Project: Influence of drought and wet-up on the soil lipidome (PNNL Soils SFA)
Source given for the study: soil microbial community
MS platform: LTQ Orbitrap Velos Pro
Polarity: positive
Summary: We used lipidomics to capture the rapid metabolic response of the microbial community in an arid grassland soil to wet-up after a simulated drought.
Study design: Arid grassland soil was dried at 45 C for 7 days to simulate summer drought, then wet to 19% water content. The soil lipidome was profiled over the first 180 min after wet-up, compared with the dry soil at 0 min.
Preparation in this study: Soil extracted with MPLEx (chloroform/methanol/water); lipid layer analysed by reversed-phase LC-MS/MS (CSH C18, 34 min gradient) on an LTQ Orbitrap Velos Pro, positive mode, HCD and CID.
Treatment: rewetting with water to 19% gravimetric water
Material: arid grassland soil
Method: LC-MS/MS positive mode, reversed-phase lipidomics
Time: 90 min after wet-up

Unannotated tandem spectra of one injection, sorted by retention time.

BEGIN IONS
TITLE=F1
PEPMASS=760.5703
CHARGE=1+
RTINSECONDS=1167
184.0728 999
185.0764 242
498.3774 91
186.0771 89
500.3938 39
496.3623 26
END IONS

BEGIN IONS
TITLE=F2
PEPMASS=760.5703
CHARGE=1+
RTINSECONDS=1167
184.0331 999
498.4654 642
742.7225 322
480.3757 301
185.0483 286
500.4771 248
496.3715 173
186.0891 110
478.4819 104
482.4714 77
499.4554 68
684.7485 52
536.4175 51
635.7075 50
END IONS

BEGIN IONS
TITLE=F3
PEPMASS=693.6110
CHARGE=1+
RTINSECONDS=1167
693.6127 999
184.0730 201
350.2680 188
409.3418 45
380.3152 42
116.0702 41
366.2996 31
185.0766 26
352.2839 25
152.0564 10
368.2790 10
439.3883 10
425.3725 7
235.2053 7
END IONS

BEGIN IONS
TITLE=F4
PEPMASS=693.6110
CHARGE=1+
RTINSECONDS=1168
350.3156 999
184.0527 347
380.3508 252
409.3676 201
366.3215 193
352.3136 132
675.7155 118
634.5720 94
538.5731 91
552.6489 68
351.3273 64
368.3520 55
439.4296 49
674.6657 46
END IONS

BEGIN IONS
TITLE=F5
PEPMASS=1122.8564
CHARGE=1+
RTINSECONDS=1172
719.7668 999
751.7584 977
783.6052 662
1104.9348 459
687.6309 450
669.7628 179
1090.6859 72
651.7096 66
1095.0343 64
637.8868 61
1086.9620 55
688.3204 53
701.4198 52
719.1641 49
END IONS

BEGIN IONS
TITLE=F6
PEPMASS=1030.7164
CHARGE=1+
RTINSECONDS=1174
468.2207 999
486.2473 351
1012.7973 305
336.1310 263
898.7655 213
894.6844 164
892.6432 164
770.6209 130
354.2417 72
738.7101 64
364.2733 28
880.9650 27
720.7946 21
END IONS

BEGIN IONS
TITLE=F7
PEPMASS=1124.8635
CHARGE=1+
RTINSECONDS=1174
1106.9092 999
753.8830 908
721.7253 888
720.7585 749
1088.9465 531
752.9451 511
719.8255 449
751.9161 325
784.8858 271
786.0016 254
688.8252 244
689.7214 241
671.7859 190
1107.9845 154
END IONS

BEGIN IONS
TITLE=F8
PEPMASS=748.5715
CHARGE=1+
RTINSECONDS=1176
184.0729 999
185.0765 245
186.0772 99
706.6520 48
688.6406 22
486.3778 21
END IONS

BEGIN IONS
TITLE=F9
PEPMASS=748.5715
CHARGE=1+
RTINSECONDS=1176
184.0112 999
730.6973 403
706.7434 275
184.9918 244
593.5681 128
486.3665 119
186.0085 94
498.4634 80
729.7011 75
705.7800 55
688.7428 45
712.6450 45
468.4821 43
480.4772 36
END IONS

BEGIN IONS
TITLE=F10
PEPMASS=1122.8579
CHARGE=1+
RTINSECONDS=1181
719.5977 999
751.7590 833
687.5333 328
1104.8435 302
669.6834 250
783.8190 222
661.4803 173
558.4928 139
559.3597 127
637.6475 66
643.4022 65
701.6852 58
733.7683 54
764.5480 49
END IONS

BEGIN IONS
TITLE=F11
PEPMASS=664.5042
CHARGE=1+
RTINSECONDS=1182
136.0615 999
664.5037 648
137.0648 260
END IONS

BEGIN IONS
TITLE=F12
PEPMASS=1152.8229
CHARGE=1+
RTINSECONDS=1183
661.4709 999
643.4778 489
1134.9834 204
625.4650 81
592.4354 46
987.9813 39
679.4938 21
END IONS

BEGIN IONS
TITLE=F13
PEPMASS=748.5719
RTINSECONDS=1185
184.0729 999
185.0764 235
186.0771 93
498.3781 53
486.3780 31
END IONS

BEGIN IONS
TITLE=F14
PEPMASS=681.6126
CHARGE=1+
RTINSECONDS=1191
338.2962 999
663.7236 245
397.3607 207
339.2734 107
366.3494 86
356.3080 71
662.7906 70
622.5831 56
380.4342 52
398.3217 40
645.8653 36
351.3668 23
END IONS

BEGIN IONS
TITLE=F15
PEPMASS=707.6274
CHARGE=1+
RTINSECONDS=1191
366.3189 999
425.4128 231
367.2858 102
184.0453 102
384.4077 61
689.7506 50
648.6072 46
378.4284 36
566.6840 34
426.4528 28
END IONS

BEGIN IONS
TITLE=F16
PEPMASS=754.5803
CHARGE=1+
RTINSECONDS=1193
184.0728 999
736.6804 206
722.6624 101
104.1065 61
704.6540 60
718.6716 43
326.3422 39
354.3715 38
613.5159 21
294.3123 21
END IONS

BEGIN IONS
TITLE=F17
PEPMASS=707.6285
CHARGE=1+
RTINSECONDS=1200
366.3348 999
425.4175 214
367.3365 177
377.3589 162
689.7254 138
166.0440 108
378.3712 87
395.3525 86
406.3481 67
384.3495 65
566.6204 60
648.6970 47
426.4482 42
552.7100 22
END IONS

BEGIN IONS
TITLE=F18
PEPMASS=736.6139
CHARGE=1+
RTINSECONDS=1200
736.6066 999
500.3935 270
472.3621 233
184.0729 201
276.2679 139
538.4969 57
482.3830 54
454.3519 52
280.2625 50
236.1487 49
368.3880 41
369.3913 41
185.0766 38
510.5031 25
END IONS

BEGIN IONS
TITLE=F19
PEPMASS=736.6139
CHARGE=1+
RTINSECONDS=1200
500.4062 999
472.3966 841
556.5175 645
538.5399 403
368.3887 375
482.3752 341
454.3598 309
369.3949 284
574.5655 270
501.3895 228
473.3890 210
558.5995 150
184.0137 111
455.3819 89
END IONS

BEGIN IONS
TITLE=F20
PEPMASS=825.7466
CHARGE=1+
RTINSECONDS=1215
807.7030 999
789.7823 153
413.3503 95
767.6675 88
808.6934 78
764.9969 66
727.6151 48
725.8434 45
781.8615 44
782.8039 42
793.7281 40
443.3935 37
757.4039 37
797.7123 35
END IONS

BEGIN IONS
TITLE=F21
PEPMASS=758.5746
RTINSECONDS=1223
205.9958 999
740.6288 115
184.0221 104
456.2788 65
589.5340 61
530.3708 61
535.5649 59
187.9983 51
169.9507 49
739.6600 39
603.5960 25
671.6773 25
160.0575 22
698.6547 22
END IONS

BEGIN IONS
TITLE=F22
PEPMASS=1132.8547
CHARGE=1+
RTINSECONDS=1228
627.3912 999
609.3929 438
1114.9120 223
558.3560 53
591.4673 50
1001.8251 40
645.4052 28
983.7448 27
628.3945 23
END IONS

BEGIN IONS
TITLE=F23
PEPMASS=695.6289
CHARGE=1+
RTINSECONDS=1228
366.3204 999
677.6793 310
425.3651 232
394.3689 171
676.6748 123
367.3121 87
338.3616 72
384.3549 64
636.7250 51
453.4874 43
554.5850 34
659.7032 33
426.4217 27
397.4202 24
END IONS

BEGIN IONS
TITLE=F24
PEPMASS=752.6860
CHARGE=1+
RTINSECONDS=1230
735.7169 999
717.7220 287
425.3868 163
734.9930 126
495.4628 82
END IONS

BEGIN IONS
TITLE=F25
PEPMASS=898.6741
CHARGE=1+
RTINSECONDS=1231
336.1350 999
354.0974 403
880.6746 155
232.0338 49
END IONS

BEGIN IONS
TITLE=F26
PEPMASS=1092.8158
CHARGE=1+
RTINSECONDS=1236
1092.8151 999
1091.8185 109
1093.2255 7
1092.2966 6
1092.3895 5
1092.1949 5
END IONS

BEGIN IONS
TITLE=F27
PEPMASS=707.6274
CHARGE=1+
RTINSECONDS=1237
366.3089 999
425.3989 216
552.5842 122
689.7089 114
184.0438 84
352.3244 80
367.3008 74
688.8018 52
384.3326 47
551.6047 43
648.6527 42
411.3758 23
426.4836 21
END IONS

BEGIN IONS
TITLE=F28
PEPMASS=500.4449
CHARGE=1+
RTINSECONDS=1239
482.3723 999
455.3932 264
483.3660 172
191.1541 106
500.4468 101
465.3864 93
464.4144 72
163.1521 64
231.1716 57
217.0841 55
149.1090 50
447.4189 49
273.2319 40
290.2256 36
END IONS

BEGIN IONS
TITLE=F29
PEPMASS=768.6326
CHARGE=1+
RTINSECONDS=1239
768.6356 999
500.3937 436
184.0730 193
504.3887 97
736.6068 70
482.3835 43
236.1487 41
454.3518 39
501.3965 23
487.3736 22
144.1016 14
472.3620 11
274.0682 10
488.3779 10
END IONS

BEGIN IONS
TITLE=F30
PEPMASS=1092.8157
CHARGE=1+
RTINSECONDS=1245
1092.9390 999
1092.2216 183
END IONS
